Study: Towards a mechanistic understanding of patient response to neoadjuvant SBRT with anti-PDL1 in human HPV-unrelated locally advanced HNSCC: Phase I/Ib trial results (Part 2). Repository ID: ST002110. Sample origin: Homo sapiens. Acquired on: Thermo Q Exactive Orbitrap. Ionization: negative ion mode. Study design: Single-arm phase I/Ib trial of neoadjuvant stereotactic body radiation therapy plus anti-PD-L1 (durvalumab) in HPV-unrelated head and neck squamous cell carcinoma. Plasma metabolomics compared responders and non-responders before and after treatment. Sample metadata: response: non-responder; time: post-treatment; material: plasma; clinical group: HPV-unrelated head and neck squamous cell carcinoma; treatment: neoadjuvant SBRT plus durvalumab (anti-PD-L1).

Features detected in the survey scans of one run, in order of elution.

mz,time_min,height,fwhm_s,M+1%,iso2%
96.019,3.51,7.8e4,11,-,-
148.062,3.51,7.7e4,37,-,-
206.046,3.51,7.6e4,43,-,-
214.036,3.51,7.5e4,31,-,-
137.034,3.51,7.5e4,39,-,-
174.030,3.51,7.2e4,15,-,-
94.040,3.51,7.1e4,58,-,-
188.020,3.51,6.9e4,14,-,-
173.057,3.51,6.8e4,32,-,-
189.077,3.51,6.8e4,32,-,-
162.066,3.51,6.8e4,49,-,-
229.084,3.51,6.7e4,4,-,-
190.072,3.51,6.7e4,14,-,-
264.100,3.51,6.6e4,15,-,-
229.047,3.51,6.5e4,29,-,-
154.040,3.51,6.4e4,36,-,-
252.064,3.51,6.4e4,32,-,-
84.008,3.51,6.1e4,48,-,-
262.084,3.51,6.0e4,20,-,-
200.021,3.51,5.8e4,38,-,-
156.019,3.51,5.8e4,31,-,-
162.077,3.51,5.8e4,24,-,-
226.073,3.51,5.8e4,15,-,-
180.040,3.51,5.7e4,22,-,-
212.068,3.51,5.4e4,36,-,-
222.078,3.51,5.3e4,11,-,-
85.003,3.51,5.2e4,11,-,-
220.062,3.51,5.1e4,5,-,-
240.100,3.51,5.1e4,15,-,-
195.067,3.51,5.0e4,37,-,-
122.011,3.51,5.0e4,5,-,-
818.590,3.51,4.8e4,17,-,-
199.025,3.51,4.7e4,29,-,-
170.022,3.51,4.6e4,22,-,-
75.007,3.51,4.6e4,22,-,-
185.070,3.51,4.5e4,13,-,-
178.061,3.51,4.5e4,26,-,-
250.048,3.51,4.4e4,28,-,-
173.009,3.51,4.4e4,14,-,-
148.001,3.51,4.4e4,29,-,-
140.045,3.51,4.4e4,22,-,-
204.088,3.51,4.3e4,11,-,-
247.073,3.51,4.3e4,29,-,-
146.018,3.51,4.3e4,37,-,-
199.081,3.51,4.2e4,3,-,-
265.148,3.51,4.1e4,9,-,-
817.578,3.51,4.0e4,15,-,-
261.064,3.51,4.0e4,32,-,-
119.007,3.51,3.9e4,29,-,-
840.575,3.51,3.9e4,17,-,-
263.080,3.51,3.8e4,35,-,-
129.045,3.51,3.8e4,30,-,-
842.590,3.51,3.7e4,4,-,-
235.048,3.51,3.7e4,6,-,-
170.071,3.51,3.6e4,5,-,-
291.111,3.51,3.4e4,2,-,-
201.077,3.51,3.4e4,28,-,-
391.316,3.51,3.3e4,11,-,-
88.005,3.51,3.2e4,8,-,-
168.019,3.51,3.2e4,29,-,-
197.070,3.51,3.1e4,6,-,-
162.053,3.51,3.1e4,26,-,-
276.100,3.51,3.1e4,21,-,-
277.095,3.51,3.1e4,19,-,-
293.127,3.51,3.0e4,4,-,-
868.607,3.51,3.0e4,12,-,-
265.095,3.51,2.9e4,5,-,-
247.048,3.51,2.9e4,8,-,-
174.053,3.51,2.8e4,35,-,-
160.910,3.51,2.8e4,34,-,-
192.052,3.51,2.8e4,4,-,-
255.063,3.51,2.7e4,12,-,-
228.063,3.51,2.7e4,2,-,-
104.000,3.51,2.7e4,15,-,-
238.073,3.51,2.6e4,3,-,-
110.023,3.51,2.6e4,4,-,-
170.058,3.51,2.5e4,5,-,-
231.042,3.51,2.5e4,5,-,-
154.027,3.52,1.5e5,38,-,-
207.042,3.52,1.4e5,38,-,-
210.041,3.52,8.6e4,31,-,-
144.039,3.52,6.4e4,50,-,-
183.050,3.52,5.2e4,29,-,-
209.021,3.52,4.8e4,32,-,-
275.080,3.52,3.6e4,32,-,-
279.111,3.52,3.5e4,36,-,-
178.049,3.52,3.4e4,15,-,-
174.049,3.52,3.0e4,4,-,-
218.068,3.52,2.9e4,16,-,-
188.033,3.52,2.8e4,8,-,-
262.048,3.52,2.4e4,3,-,-
205.026,3.52,2.2e4,4,-,-
194.021,3.52,2.2e4,9,-,-
289.096,3.52,2.2e4,5,-,-
157.027,3.55,2.8e4,2,-,-
121.028,3.57,7.4e4,11,-,-
253.809,3.57,3.3e4,25,-,-
136.890,3.58,3.0e4,3,-,-
215.104,3.58,2.4e4,5,-,-
221.045,3.58,1.9e4,4,-,-
157.027,3.58,3.0e4,7,-,-
211.049,3.58,2.8e4,11,-,-
197.065,3.58,2.7e4,9,-,-
173.070,3.58,2.5e4,17,-,-
278.079,3.58,2.3e4,10,-,-
265.059,3.58,2.0e4,2,-,-
132.030,3.59,1.8e5,38,-,-
175.061,3.59,1.7e5,54,-,-
140.024,3.59,1.7e5,50,-,-
223.073,3.59,1.7e5,50,-,-
161.082,3.59,1.3e5,27,-,-
169.014,3.59,1.3e5,36,-,-
148.025,3.59,1.3e5,38,-,-
181.051,3.59,1.2e5,32,-,-
129.032,3.59,1.2e5,38,-,-
200.093,3.59,1.1e5,25,-,-
160.014,3.59,9.1e4,31,-,-
238.084,3.59,8.7e4,36,-,-
223.037,3.59,8.6e4,31,-,-
239.068,3.59,8.2e4,32,-,-
235.073,3.59,8.1e4,38,-,-
173.033,3.59,7.9e4,38,-,-
250.084,3.59,7.5e4,32,-,-
170.010,3.59,7.3e4,36,-,-
239.105,3.59,6.3e4,32,-,-
509.361,3.59,6.2e4,15,-,-
227.104,3.59,6.2e4,24,-,-
226.084,3.59,6.1e4,37,-,-
201.089,3.59,5.9e4,24,-,-
108.038,3.59,5.9e4,32,-,-
176.020,3.59,5.8e4,38,-,-
201.041,3.59,5.5e4,9,-,-
288.778,3.59,5.2e4,22,-,-
179.035,3.59,5.1e4,26,-,-
233.058,3.59,5.1e4,31,-,-
156.007,3.59,5.0e4,31,-,-
216.088,3.59,4.8e4,28,-,-
266.116,3.59,4.5e4,26,-,-
185.021,3.59,4.5e4,31,-,-
140.012,3.59,4.4e4,25,-,-
185.065,3.59,4.1e4,38,-,-
117.044,3.59,4.1e4,37,-,-
145.998,3.59,4.1e4,31,-,-
243.063,3.59,4.0e4,8,-,-
249.089,3.59,4.0e4,33,-,-
251.105,3.59,4.0e4,32,-,-
134.046,3.59,3.9e4,23,-,-
160.070,3.59,3.7e4,27,-,-
197.082,3.59,3.6e4,22,-,-
145.022,3.59,3.5e4,15,-,-
147.019,3.59,3.4e4,28,-,-
227.032,3.59,3.4e4,9,-,-
149.082,3.59,3.4e4,28,-,-
174.017,3.59,3.4e4,50,-,-
158.911,3.59,3.4e4,18,-,-
211.062,3.59,3.3e4,18,-,-
133.003,3.59,3.3e4,15,-,-
164.057,3.59,3.1e4,26,-,-
236.057,3.59,3.1e4,14,-,-
235.037,3.59,2.8e4,41,-,-
230.068,3.59,2.8e4,20,-,-
228.064,3.59,2.7e4,10,-,-
214.109,3.59,2.7e4,3,-,-
254.116,3.59,2.7e4,3,-,-
255.100,3.59,2.7e4,3,-,-
276.100,3.59,2.7e4,7,-,-
193.051,3.59,2.4e4,10,-,-
103.029,3.59,2.3e4,10,-,-
187.098,3.59,2.3e4,4,-,-
215.057,3.59,2.2e4,5,-,-
228.100,3.59,2.2e4,3,-,-
174.005,3.59,2.1e4,3,-,-
122.054,3.59,2.1e4,3,-,-
241.048,3.60,4.7e4,11,-,-
99.990,3.60,4.3e4,10,-,-
124.998,3.60,3.5e4,9,-,-
249.064,3.60,3.2e4,42,-,-
188.045,3.60,2.4e4,8,-,-
186.030,3.60,2.2e4,5,-,-
122.022,3.60,2.1e4,3,-,-
108.032,3.60,2.1e4,4,-,-
131.023,3.62,2.2e4,2,-,-
792.531,3.62,2.1e4,3,-,-
219.042,3.64,5.0e4,37,-,-
231.042,3.64,2.8e4,2,-,-
114.008,3.64,1.2e5,6,-,-
196.050,3.64,5.9e4,38,-,-
182.010,3.64,5.1e4,37,-,-
224.094,3.64,3.9e4,32,-,-
126.008,3.64,3.3e4,8,-,-
198.029,3.64,3.0e4,46,-,-
194.021,3.64,2.4e4,6,-,-
173.029,3.64,2.3e4,2,-,-
198.061,3.64,2.3e4,4,-,-
256.058,3.64,2.2e4,4,-,-
109.003,3.65,1.8e5,6,-,-
115.014,3.65,7.5e4,38,-,-
106.027,3.65,3.8e4,7,-,-
137.009,3.65,3.2e4,9,-,-
109.027,3.65,2.6e4,2,-,-
192.052,3.65,2.5e4,4,-,-
136.998,3.65,2.2e4,6,-,-
124.027,3.65,2.2e4,4,-,-
253.048,3.65,2.0e4,3,-,-
214.092,3.65,1.8e4,3,-,-
105.008,3.65,5.3e4,11,-,-
105.027,3.65,3.4e4,31,-,-
110.023,3.65,2.4e4,3,-,-
105.019,3.66,6.0e4,38,-,-
66.016,3.66,5.7e4,12,-,-
143.047,3.66,3.7e4,43,-,-
174.049,3.66,3.7e4,7,-,-
127.016,3.66,2.8e4,1,-,-
174.053,3.66,2.5e4,6,-,-
214.060,3.66,2.1e4,3,-,-
122.022,3.66,2.1e4,4,-,-
170.071,3.66,2.1e4,4,-,-
329.270,3.67,1.3e5,3,-,-
319.241,3.67,1.2e5,3,-,-
445.371,3.67,6.7e4,3,-,-
321.238,3.67,4.8e4,3,-,-
402.312,3.67,2.9e4,2,-,-
613.559,3.68,1.3e5,3,32,-
96.055,3.68,9.4e4,94,-,-
199.080,3.68,2.6e4,8,-,-
255.063,3.68,2.3e4,3,-,-
93.021,3.68,2.2e4,4,-,-
231.063,3.68,2.2e4,3,-,-
90.016,3.68,2.2e4,3,-,-
127.016,3.69,2.3e4,2,-,-
191.093,3.69,2.5e4,10,-,-
126.008,3.70,2.9e4,2,-,-
100.003,3.70,2.7e4,5,-,-
226.036,3.70,2.2e4,3,-,-
134.011,3.70,2.1e4,2,-,-
93.019,3.70,1.2e5,50,-,-
104.011,3.70,9.6e4,38,-,-
109.998,3.70,6.0e4,6,-,-
162.017,3.70,3.2e4,18,-,-
150.017,3.70,3.1e4,12,-,-
157.027,3.70,2.9e4,6,-,-
117.032,3.70,2.9e4,11,-,-
141.029,3.70,2.5e4,2,-,-
188.033,3.70,2.5e4,6,-,-
122.054,3.70,2.2e4,4,-,-
189.028,3.70,2.1e4,3,-,-
247.048,3.70,2.1e4,3,-,-
214.109,3.70,2.0e4,3,-,-
186.053,3.70,1.9e4,4,-,-
278.116,3.71,2.2e4,4,-,-
228.100,3.71,2.0e4,4,-,-
168.056,3.71,2.0e4,3,-,-
277.095,3.72,2.1e4,2,-,-
534.409,3.72,3.3e4,5,-,-
367.261,3.72,2.0e4,2,-,-
701.594,3.72,1.8e4,2,-,-
391.305,3.74,1.4e4,2,-,-
173.056,3.76,4.1e4,2,-,-
792.532,3.76,3.9e4,3,-,-
102.955,3.77,1.7e5,2,-,-
519.390,3.77,1.6e5,2,34,-
602.347,3.77,1.4e5,2,34,-
552.331,3.77,1.4e5,2,28,-
478.294,3.77,1.1e5,2,29,-
351.203,3.77,8.8e4,1,-,-
826.561,3.77,8.6e4,3,53,-
285.083,3.77,7.7e4,6,-,-
828.575,3.77,6.2e4,3,61,-
588.331,3.77,6.0e4,3,34,-
116.034,3.77,5.7e4,4,-,-
452.278,3.77,5.6e4,2,-,-
182.031,3.77,5.4e4,2,-,-
538.315,3.77,5.1e4,3,-,-
500.278,3.77,5.0e4,2,-,-
476.278,3.77,4.9e4,2,-,-
305.198,3.77,4.7e4,3,-,-
92.927,3.77,4.7e4,2,-,-
365.218,3.77,4.6e4,3,-,-
341.999,3.77,3.6e4,3,-,-
843.658,3.77,3.6e4,2,-,-
766.540,3.77,2.7e4,3,-,-
787.598,3.77,2.5e4,2,-,-
738.508,3.77,2.3e4,2,-,-
130.956,3.77,2.1e4,3,-,-
234.975,3.77,1.7e5,2,-,-
144.922,3.77,1.6e5,2,-,-
159.938,3.77,1.5e5,2,-,-
747.567,3.77,1.5e5,3,43,12
868.607,3.77,1.5e5,2,53,-
142.974,3.77,1.4e5,1,-,-
804.576,3.77,1.1e5,3,57,-
830.592,3.77,1.0e5,3,61,23
123.901,3.77,1.0e5,3,-,-
115.002,3.77,1.0e5,2,-,-
112.987,3.77,9.9e4,2,-,-
759.566,3.77,8.7e4,3,41,-
137.034,3.77,8.2e4,2,-,-
134.046,3.77,7.8e4,2,-,-
99.924,3.77,6.8e4,3,-,-
135.970,3.77,6.4e4,2,-,-
790.562,3.77,6.0e4,2,51,-
156.943,3.77,6.0e4,4,-,-
582.378,3.77,6.0e4,3,42,-
866.591,3.77,5.9e4,2,-,-
871.691,3.77,5.6e4,2,53,-
187.061,3.77,5.6e4,2,-,-
84.008,3.77,5.6e4,2,-,-
139.050,3.77,5.1e4,2,-,-
854.592,3.77,5.0e4,3,53,-
789.613,3.77,5.0e4,2,41,-
885.549,3.77,4.9e4,3,40,-
869.675,3.77,4.7e4,2,44,-
742.539,3.77,4.4e4,2,-,-
864.576,3.77,4.2e4,2,55,-
145.061,3.77,4.1e4,4,-,-
248.973,3.77,4.0e4,3,-,-
122.071,3.77,3.8e4,2,-,-
857.675,3.77,3.6e4,2,-,-
140.045,3.77,3.5e4,2,-,-
199.097,3.77,3.4e4,3,-,-
179.056,3.77,3.2e4,2,-,-
215.092,3.77,3.2e4,3,-,-
196.025,3.77,3.2e4,1,-,-
750.546,3.77,3.1e4,3,-,-
745.550,3.77,2.9e4,3,-,-
94.924,3.77,2.8e4,2,-,-
628.362,3.77,2.7e4,2,-,-
189.112,3.77,2.7e4,6,-,-
817.638,3.77,2.6e4,2,-,-
231.087,3.77,2.6e4,3,-,-
221.081,3.77,2.5e4,3,-,-
540.332,3.77,2.4e4,2,-,-
167.020,3.77,2.4e4,6,-,-
775.597,3.77,2.2e4,2,-,-
257.139,3.77,2.1e4,6,-,-
526.315,3.77,2.1e4,2,-,-
229.108,3.77,2.1e4,4,-,-
277.051,3.77,2.0e4,3,-,-
253.217,3.77,1.9e4,11,-,-
144.056,3.78,1.8e5,2,-,-
150.066,3.78,1.7e5,2,-,-
135.066,3.78,1.6e5,2,-,-
122.035,3.78,1.5e5,2,-,-
172.062,3.78,1.4e5,1,-,-
272.883,3.78,1.4e5,1,-,-
138.066,3.78,1.4e5,3,-,-
162.077,3.78,1.4e5,1,-,-
213.089,3.78,1.3e5,2,-,-
200.093,3.78,1.3e5,1,-,-
235.973,3.78,1.3e5,2,-,-
100.003,3.78,1.2e5,2,-,-
96.055,3.78,1.2e5,2,-,-
298.807,3.78,1.2e5,4,-,-
201.025,3.78,1.2e5,3,-,-
175.062,3.78,1.2e5,2,-,-
198.078,3.78,1.1e5,2,-,-
225.089,3.78,1.1e5,2,-,-
202.987,3.78,1.1e5,2,-,-
81.044,3.78,1.1e5,2,-,-
208.934,3.78,1.1e5,2,-,-
211.921,3.78,1.1e5,2,-,-
174.078,3.78,1.0e5,1,-,-
160.934,3.78,1.0e5,2,-,-
281.249,3.78,1.0e5,7,20,-
177.077,3.78,9.9e4,2,-,-
201.089,3.78,9.8e4,1,-,-
160.910,3.78,9.7e4,2,-,-
165.018,3.78,9.6e4,3,-,-
149.082,3.78,9.5e4,1,-,-
185.082,3.78,9.4e4,2,-,-
215.104,3.78,9.4e4,2,-,-
188.093,3.78,9.3e4,2,-,-
210.930,3.78,9.2e4,1,-,-
237.089,3.78,8.7e4,2,-,-
189.077,3.78,8.7e4,2,-,-
79.029,3.78,8.4e4,25,-,-
201.113,3.78,8.3e4,3,-,-
165.077,3.78,8.2e4,2,-,-
133.039,3.78,8.2e4,2,-,-
131.070,3.78,8.0e4,4,-,-
162.066,3.78,7.9e4,3,-,-
94.040,3.78,7.7e4,1,-,-
160.062,3.78,7.6e4,2,-,-
192.911,3.78,7.4e4,2,-,-
190.073,3.78,7.4e4,2,-,-
252.100,3.78,7.4e4,2,-,-
239.105,3.78,7.3e4,2,-,-
212.094,3.78,7.3e4,2,-,-
119.060,3.78,7.1e4,24,-,-
227.105,3.78,7.0e4,2,-,-
183.067,3.78,6.9e4,2,-,-
104.024,3.78,6.8e4,2,-,-
80.024,3.78,6.8e4,2,-,-
119.035,3.78,6.7e4,2,-,-
184.062,3.78,6.6e4,2,-,-
158.071,3.78,6.6e4,2,-,-
214.109,3.78,6.5e4,1,-,-
202.073,3.78,6.5e4,2,-,-
149.046,3.78,6.4e4,2,-,-
216.088,3.78,6.1e4,2,-,-
